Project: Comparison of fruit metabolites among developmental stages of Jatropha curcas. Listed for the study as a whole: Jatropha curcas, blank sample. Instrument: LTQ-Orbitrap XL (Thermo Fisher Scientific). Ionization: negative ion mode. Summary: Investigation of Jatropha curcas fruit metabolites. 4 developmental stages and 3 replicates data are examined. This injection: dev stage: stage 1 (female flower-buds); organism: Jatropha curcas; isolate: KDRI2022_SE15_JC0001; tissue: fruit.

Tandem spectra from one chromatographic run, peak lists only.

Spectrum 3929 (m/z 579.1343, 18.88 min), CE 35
large (above 20% of base peak): 459.110	489.081. small (below 20%): 369.157	399.106	429.057	471.023	519.120	561.032.

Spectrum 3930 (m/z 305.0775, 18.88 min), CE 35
large (above 20% of base peak): 132.074	146.158	189.103	190.122	261.069	287.132. small (below 20%): 115.132	171.056	207.030	243.090.

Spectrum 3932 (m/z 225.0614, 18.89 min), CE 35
large (above 20% of base peak): 178.980.

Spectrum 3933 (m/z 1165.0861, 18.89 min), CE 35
large (above 20% of base peak): 554.050	933.061	948.905	950.797	992.824	1011.902	1038.588	1101.948	1102.737	1120.848.

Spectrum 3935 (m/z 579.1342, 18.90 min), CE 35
large (above 20% of base peak): 459.071	489.082. small (below 20%): 369.106	399.094	429.093	471.173	519.074	561.016.

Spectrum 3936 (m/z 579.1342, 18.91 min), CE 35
large (above 20% of base peak): 460.138	489.093	490.113. small (below 20%): 370.149	399.098	400.154	459.112	472.134	520.117	562.101.

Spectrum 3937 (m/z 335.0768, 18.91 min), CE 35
large (above 20% of base peak): 289.038.

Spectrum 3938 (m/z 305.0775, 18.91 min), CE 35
large (above 20% of base peak): 115.060	132.024	146.116	171.069	189.060	190.053	207.015	243.137	261.078	286.981.

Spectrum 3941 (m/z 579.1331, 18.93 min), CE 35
large (above 20% of base peak): 399.177	459.057	489.070. small (below 20%): 369.061	429.219	471.131	519.088	561.085.

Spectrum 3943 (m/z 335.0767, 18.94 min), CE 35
large (above 20% of base peak): 289.045.

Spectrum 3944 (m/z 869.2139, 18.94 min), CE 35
large (above 20% of base peak): 271.049	574.683	575.307	579.143	723.001	724.803	784.425	793.038	807.233	850.934.

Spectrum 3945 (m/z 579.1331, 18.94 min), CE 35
large (above 20% of base peak): 399.186	400.155	459.165	460.151	489.115	490.066. small (below 20%): 369.164	370.226	520.112	562.115.

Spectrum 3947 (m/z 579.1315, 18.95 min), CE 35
large (above 20% of base peak): 399.071	459.117	489.080. small (below 20%): 289.108	369.125	429.191	441.161	471.099	519.044	561.015.

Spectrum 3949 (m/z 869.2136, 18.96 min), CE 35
large (above 20% of base peak): 515.148	578.994	645.519	669.096	699.276	701.382	707.135	729.944	779.259	806.677.

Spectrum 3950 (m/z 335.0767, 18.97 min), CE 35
large (above 20% of base peak): 289.069.

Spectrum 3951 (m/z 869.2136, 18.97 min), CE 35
large (above 20% of base peak): 434.984	579.370	580.384	712.487	784.156. small (below 20%): 708.516	723.105	741.654	779.160	797.346.

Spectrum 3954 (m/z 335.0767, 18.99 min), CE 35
large (above 20% of base peak): 289.071.

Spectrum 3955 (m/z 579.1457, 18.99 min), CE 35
large (above 20% of base peak): 399.120	459.086	489.109. small (below 20%): 289.134	369.125	429.131	441.129	519.170	561.097.

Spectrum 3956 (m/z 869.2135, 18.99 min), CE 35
large (above 20% of base peak): 419.185	571.105	579.088	603.037	670.288	687.923	723.241	784.618	793.693	806.921.

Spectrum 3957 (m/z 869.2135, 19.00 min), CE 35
large (above 20% of base peak): 576.158	579.133	580.099	597.109	707.398	743.208	783.824. small (below 20%): 679.053	704.988	724.226.

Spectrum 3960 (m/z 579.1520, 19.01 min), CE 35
large (above 20% of base peak): 399.150	459.047	489.075. small (below 20%): 289.169	369.096	429.207	441.168	519.043	561.043.

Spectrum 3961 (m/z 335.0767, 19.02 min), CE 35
large (above 20% of base peak): 289.041.

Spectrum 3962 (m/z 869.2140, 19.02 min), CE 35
large (above 20% of base peak): 579.035. small (below 20%): 325.161	380.847	428.860	435.306	553.146	581.086	708.064	708.699	851.147.

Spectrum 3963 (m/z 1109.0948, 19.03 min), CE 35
large (above 20% of base peak): 934.911	972.896	1048.759. small (below 20%): 932.856.

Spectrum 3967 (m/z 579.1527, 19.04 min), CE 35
large (above 20% of base peak): 399.099	459.085	489.067. small (below 20%): 289.099	369.122	429.114	441.129	519.037	561.049.

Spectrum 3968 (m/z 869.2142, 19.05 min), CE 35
large (above 20% of base peak): 553.036	571.059	579.115. small (below 20%): 435.194	722.834	742.876	780.983	784.024	793.181	806.250.

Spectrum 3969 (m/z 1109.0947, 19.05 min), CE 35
large (above 20% of base peak): 934.901	972.823	1048.766. small (below 20%): 932.843.

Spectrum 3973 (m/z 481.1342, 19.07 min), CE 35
large (above 20% of base peak): 435.060. small (below 20%): 313.015	462.953.

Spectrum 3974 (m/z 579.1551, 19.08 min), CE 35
large (above 20% of base peak): 399.099	459.061	489.060. small (below 20%): 289.184	369.106	429.078	441.100	471.047	519.100	561.080.

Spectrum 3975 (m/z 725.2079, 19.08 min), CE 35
large (above 20% of base peak): 289.063	435.059.

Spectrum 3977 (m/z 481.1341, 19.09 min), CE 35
large (above 20% of base peak): 435.164. small (below 20%): 313.068.

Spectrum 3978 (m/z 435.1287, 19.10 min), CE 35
large (above 20% of base peak): 137.087	271.052	289.136. small (below 20%): 125.003	297.106	313.116.

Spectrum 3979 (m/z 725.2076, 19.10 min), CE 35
large (above 20% of base peak): 289.072	435.049.

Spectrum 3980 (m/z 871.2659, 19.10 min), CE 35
large (above 20% of base peak): 435.097.

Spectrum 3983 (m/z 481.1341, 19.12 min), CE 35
large (above 20% of base peak): 435.141. small (below 20%): 313.165.

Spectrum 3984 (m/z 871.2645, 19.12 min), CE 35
large (above 20% of base peak): 435.062.

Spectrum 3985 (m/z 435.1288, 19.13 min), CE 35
large (above 20% of base peak): 136.999	271.153	289.085. small (below 20%): 125.142	297.051	313.210.

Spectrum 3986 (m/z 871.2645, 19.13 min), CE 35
large (above 20% of base peak): 435.175	436.054.

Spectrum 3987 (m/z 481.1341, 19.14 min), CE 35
large (above 20% of base peak): 435.350	436.152	464.079	472.893. small (below 20%): 313.167	438.241	446.180	450.957	459.919	463.100.

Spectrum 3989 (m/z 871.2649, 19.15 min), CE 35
large (above 20% of base peak): 435.044. small (below 20%): 289.172.

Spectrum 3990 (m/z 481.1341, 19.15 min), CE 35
large (above 20% of base peak): 435.021. small (below 20%): 463.125.

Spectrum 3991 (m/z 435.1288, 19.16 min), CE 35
large (above 20% of base peak): 136.990	271.030	289.062. small (below 20%): 125.103	297.143.

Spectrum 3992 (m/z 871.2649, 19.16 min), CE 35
large (above 20% of base peak): 435.128	436.082.

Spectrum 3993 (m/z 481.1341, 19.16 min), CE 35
large (above 20% of base peak): 436.101	438.015	464.161	472.924. small (below 20%): 271.151	356.108	451.042	459.988.

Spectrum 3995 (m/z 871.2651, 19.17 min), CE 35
large (above 20% of base peak): 435.216.

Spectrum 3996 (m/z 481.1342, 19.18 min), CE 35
large (above 20% of base peak): 435.089. small (below 20%): 355.076	462.997.

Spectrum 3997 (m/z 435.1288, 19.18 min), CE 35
large (above 20% of base peak): 136.997	271.106	289.043. small (below 20%): 125.102	297.065	312.990.

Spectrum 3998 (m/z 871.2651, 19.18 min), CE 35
large (above 20% of base peak): 435.124	436.079.

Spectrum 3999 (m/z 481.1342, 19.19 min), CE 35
large (above 20% of base peak): 436.144	464.081	472.906. small (below 20%): 424.160	437.140	438.070	446.003	451.006	459.972	463.060.

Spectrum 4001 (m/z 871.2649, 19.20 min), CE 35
large (above 20% of base peak): 435.021.

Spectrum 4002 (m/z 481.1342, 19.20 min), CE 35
large (above 20% of base peak): 435.149	463.047. small (below 20%): 355.116	434.529.

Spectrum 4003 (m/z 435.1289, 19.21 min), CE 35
large (above 20% of base peak): 137.029	271.067	289.027. small (below 20%): 125.044	297.107	313.133.

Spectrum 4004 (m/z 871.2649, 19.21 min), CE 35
large (above 20% of base peak): 435.095	436.065. small (below 20%): 289.123.

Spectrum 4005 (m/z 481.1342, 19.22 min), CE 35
large (above 20% of base peak): 464.034	472.914. small (below 20%): 424.226	436.104	438.149	445.775	451.064	459.870	463.067.

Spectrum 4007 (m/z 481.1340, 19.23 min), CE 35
large (above 20% of base peak): 435.077	463.067. small (below 20%): 355.138.

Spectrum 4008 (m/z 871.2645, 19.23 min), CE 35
large (above 20% of base peak): 435.101.

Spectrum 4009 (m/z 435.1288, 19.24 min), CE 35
large (above 20% of base peak): 137.019	271.071	289.048. small (below 20%): 125.059	297.133	313.148.

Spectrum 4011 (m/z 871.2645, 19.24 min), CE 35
large (above 20% of base peak): 435.154	436.183. small (below 20%): 289.176.

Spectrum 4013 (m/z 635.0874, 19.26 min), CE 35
large (above 20% of base peak): 465.041.

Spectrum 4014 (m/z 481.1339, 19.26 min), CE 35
large (above 20% of base peak): 435.044	463.008.

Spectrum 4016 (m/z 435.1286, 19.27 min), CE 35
large (above 20% of base peak): 137.025	271.036	289.059. small (below 20%): 125.012	297.217	313.140.

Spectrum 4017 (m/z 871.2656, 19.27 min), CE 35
large (above 20% of base peak): 435.093.

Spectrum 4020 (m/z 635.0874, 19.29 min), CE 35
large (above 20% of base peak): 465.054.

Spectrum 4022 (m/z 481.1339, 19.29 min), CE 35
large (above 20% of base peak): 435.061	463.124.

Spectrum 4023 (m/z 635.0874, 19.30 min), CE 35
large (above 20% of base peak): 465.275	466.066.

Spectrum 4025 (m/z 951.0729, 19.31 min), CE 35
large (above 20% of base peak): 932.815.

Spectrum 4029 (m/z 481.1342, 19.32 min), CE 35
large (above 20% of base peak): 435.099	463.113. small (below 20%): 355.001	361.009	437.079	444.963.

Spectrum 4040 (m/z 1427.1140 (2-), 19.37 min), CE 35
large (above 20% of base peak): 1426.826	1428.236.

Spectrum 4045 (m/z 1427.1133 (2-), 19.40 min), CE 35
large (above 20% of base peak): 1426.687.

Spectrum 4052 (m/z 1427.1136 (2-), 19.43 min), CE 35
large (above 20% of base peak): 1427.111.

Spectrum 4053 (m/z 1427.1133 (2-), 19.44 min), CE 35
large (above 20% of base peak): 1091.298	1519.096	1905.418.

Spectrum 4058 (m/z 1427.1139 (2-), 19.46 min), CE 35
large (above 20% of base peak): 1383.143.

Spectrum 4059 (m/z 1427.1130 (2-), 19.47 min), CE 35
large (above 20% of base peak): 1410.061.

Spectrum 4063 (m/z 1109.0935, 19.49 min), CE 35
large (above 20% of base peak): 934.908	972.833	1048.733. small (below 20%): 932.836.

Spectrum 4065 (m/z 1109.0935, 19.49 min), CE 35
large (above 20% of base peak): 935.986	973.966	1049.712. small (below 20%): 933.919	935.132	973.311.

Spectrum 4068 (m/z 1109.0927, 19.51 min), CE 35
large (above 20% of base peak): 934.955	972.849	1048.765. small (below 20%): 932.819.

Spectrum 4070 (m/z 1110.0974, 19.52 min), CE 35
large (above 20% of base peak): 935.907	973.853	1048.899	1049.759. small (below 20%): 932.925	933.941	935.026	972.934.

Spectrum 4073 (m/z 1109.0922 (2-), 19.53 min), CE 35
large (above 20% of base peak): 934.930	972.787	1048.731. small (below 20%): 932.826.

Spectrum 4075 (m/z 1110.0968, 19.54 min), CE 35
large (above 20% of base peak): 935.904	973.895	1049.131	1049.869. small (below 20%): 933.998	935.132	973.229.

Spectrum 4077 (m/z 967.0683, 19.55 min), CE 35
large (above 20% of base peak): 948.693. small (below 20%): 905.034	930.700.

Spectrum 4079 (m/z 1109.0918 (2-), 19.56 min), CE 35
large (above 20% of base peak): 934.894	972.790	1048.766. small (below 20%): 932.845.

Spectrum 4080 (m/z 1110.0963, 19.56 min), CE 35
large (above 20% of base peak): 935.935	973.877	1049.738. small (below 20%): 933.878	935.166	973.126.

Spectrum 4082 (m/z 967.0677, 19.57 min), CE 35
large (above 20% of base peak): 948.267	948.882. small (below 20%): 905.000	930.873.

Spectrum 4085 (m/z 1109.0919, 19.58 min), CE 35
large (above 20% of base peak): 934.903	972.818	1048.762. small (below 20%): 671.031	932.836.

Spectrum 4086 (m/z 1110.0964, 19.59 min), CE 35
large (above 20% of base peak): 935.955	973.996	1049.012	1049.807. small (below 20%): 933.124	933.992	935.135	973.027.

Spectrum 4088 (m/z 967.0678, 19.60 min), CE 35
large (above 20% of base peak): 948.684. small (below 20%): 904.911.

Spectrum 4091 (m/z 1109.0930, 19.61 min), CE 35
large (above 20% of base peak): 935.001	972.794	1048.781. small (below 20%): 932.881.

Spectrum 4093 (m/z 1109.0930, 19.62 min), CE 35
large (above 20% of base peak): 935.930	973.928	1049.879. small (below 20%): 933.903	934.894	973.227	1049.043.

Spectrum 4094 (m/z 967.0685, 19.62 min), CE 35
large (above 20% of base peak): 948.701. small (below 20%): 904.988.

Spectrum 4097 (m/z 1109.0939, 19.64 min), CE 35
large (above 20% of base peak): 934.869	972.755	1048.724. small (below 20%): 671.031	932.877	990.905.

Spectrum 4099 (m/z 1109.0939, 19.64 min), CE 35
large (above 20% of base peak): 936.032	973.911	1049.157	1049.796. small (below 20%): 933.077	933.888	935.068	973.275	991.883.

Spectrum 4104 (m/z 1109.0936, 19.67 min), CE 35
large (above 20% of base peak): 934.890	972.868	1048.714. small (below 20%): 932.836	990.904.

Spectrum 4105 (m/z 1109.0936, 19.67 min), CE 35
large (above 20% of base peak): 936.039	973.869	1049.701. small (below 20%): 933.970	935.156	973.001	991.890.

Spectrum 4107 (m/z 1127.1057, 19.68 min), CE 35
large (above 20% of base peak): 782.918	843.016	952.871	972.683	981.337	990.655	1023.007	1066.938	1108.337	1108.970.

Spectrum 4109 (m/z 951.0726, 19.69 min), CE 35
large (above 20% of base peak): 932.834.

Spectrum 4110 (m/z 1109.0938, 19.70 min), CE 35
large (above 20% of base peak): 934.860	972.763	1048.771. small (below 20%): 670.902	932.833	990.848	1048.122.

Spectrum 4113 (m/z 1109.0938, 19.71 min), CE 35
large (above 20% of base peak): 935.923	973.851	1049.164	1049.799. small (below 20%): 933.099	933.961	935.110	972.986	991.953.

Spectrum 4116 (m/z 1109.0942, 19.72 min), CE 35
large (above 20% of base peak): 934.920	972.762	1048.691. small (below 20%): 671.079	932.852	944.965	990.979.

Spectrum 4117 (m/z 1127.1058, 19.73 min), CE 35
large (above 20% of base peak): 902.953	953.062	964.913	990.845	1008.915	1064.757	1066.797	1083.063	1108.357	1109.103.

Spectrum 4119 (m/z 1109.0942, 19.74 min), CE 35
large (above 20% of base peak): 935.961	973.823	1049.821. small (below 20%): 933.879	935.290	973.020	991.956	1048.977.
